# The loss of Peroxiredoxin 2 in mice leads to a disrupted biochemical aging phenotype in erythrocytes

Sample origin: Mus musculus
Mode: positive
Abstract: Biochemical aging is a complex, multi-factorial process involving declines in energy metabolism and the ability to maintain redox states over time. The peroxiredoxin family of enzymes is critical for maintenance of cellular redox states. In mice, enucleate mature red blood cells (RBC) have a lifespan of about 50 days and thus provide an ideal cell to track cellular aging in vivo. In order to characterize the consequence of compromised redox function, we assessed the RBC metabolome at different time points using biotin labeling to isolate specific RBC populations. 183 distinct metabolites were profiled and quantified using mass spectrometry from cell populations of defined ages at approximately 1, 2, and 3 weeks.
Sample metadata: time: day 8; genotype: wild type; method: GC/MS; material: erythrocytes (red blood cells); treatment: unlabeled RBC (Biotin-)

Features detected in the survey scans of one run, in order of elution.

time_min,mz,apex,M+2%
17.03,80.5,6.6e4,-
17.03,87.1,6.4e4,-
17.04,204.5,9.9e4,-
17.04,119.0,8.7e4,-
17.04,265.1,1.5e5,-
17.04,253.1,8.2e4,-
17.04,179.1,7.5e4,-
17.04,219.4,6.4e4,-
17.05,343.3,6.2e4,-
17.05,341.8,1.2e5,-
17.05,503.2,6.3e4,-
17.06,95.6,1.2e5,-
17.06,268.1,9.2e4,-
17.06,96.8,7.2e4,-
17.06,189.0,6.2e4,-
17.07,132.2,8.5e4,-
17.07,203.1,6.7e4,-
17.07,144.7,6.8e4,-
17.08,55.2,6.3e4,-
17.08,266.2,9.7e4,-
17.08,195.2,8.1e4,-
17.08,178.1,7.9e4,-
17.08,269.2,7.3e4,-
17.09,220.8,1.2e5,-
17.09,149.2,1.0e5,-
17.09,254.1,6.3e4,-
17.09,97.3,7.0e4,-
17.09,264.4,6.3e4,-
17.10,191.8,7.6e4,-
17.10,163.0,7.3e4,-
17.10,131.2,6.3e4,-
17.10,205.0,1.7e5,-
17.10,266.7,1.4e5,-
17.10,251.1,9.9e4,-
17.10,399.2,7.1e4,-
17.11,430.4,9.4e4,-
17.11,279.2,8.1e4,-
17.11,415.1,1.0e5,-
17.11,210.1,6.9e4,-
17.12,356.1,8.6e4,-
17.12,295.2,6.4e4,-
17.12,180.3,6.4e4,-
17.13,265.0,1.5e5,-
17.13,340.0,8.3e4,-
17.14,428.7,8.9e4,-
17.14,87.1,7.5e4,-
17.14,416.2,7.1e4,-
17.14,354.7,9.6e4,-
17.14,222.4,8.6e4,-
17.14,89.1,6.4e4,-
17.15,429.4,1.1e5,-
17.15,149.0,8.1e4,-
17.15,132.8,2.0e5,-
17.15,324.6,1.1e5,-
17.15,134.6,8.6e4,-
17.16,95.4,9.2e4,-
17.16,206.1,2.6e5,-
17.16,356.2,7.6e4,-
17.17,190.7,2.3e5,-
17.17,146.1,1.1e5,-
17.17,431.1,6.8e4,-
17.18,146.6,1.5e5,-
17.18,131.1,7.7e4,-
17.19,132.3,7.5e4,-
17.20,163.1,8.8e4,-
17.20,503.3,7.0e4,-
17.20,105.2,6.7e4,-
17.20,278.2,6.4e4,-
17.21,399.2,7.6e4,-
17.21,264.6,8.7e4,-
17.21,95.1,7.4e4,-
17.21,340.0,6.6e4,-
17.22,253.1,1.1e5,-
17.22,194.2,7.4e4,-
17.22,195.1,6.9e4,-
17.22,117.1,6.6e4,-
17.22,222.0,6.4e4,-
17.23,220.2,6.4e4,-
17.23,340.7,2.3e5,-
17.23,121.0,6.5e4,-
17.24,265.1,1.5e5,-
17.24,59.1,1.0e5,-
17.24,503.2,7.6e4,-
17.24,210.2,7.8e4,-
17.25,222.1,7.1e4,-
17.25,103.1,6.2e4,-
17.25,76.8,6.6e4,-
17.25,279.2,6.5e4,-
17.26,66.1,6.5e4,-
17.26,280.6,2.1e5,-
17.26,249.1,1.2e5,-
17.26,284.3,6.9e4,-
17.26,401.1,6.7e4,-
17.27,204.5,1.1e5,-
17.27,190.3,7.3e4,-
17.27,77.3,6.3e4,-
17.27,206.3,2.8e5,-
17.27,340.2,9.2e4,-
17.27,71.1,8.9e4,-
17.27,223.0,7.4e4,-
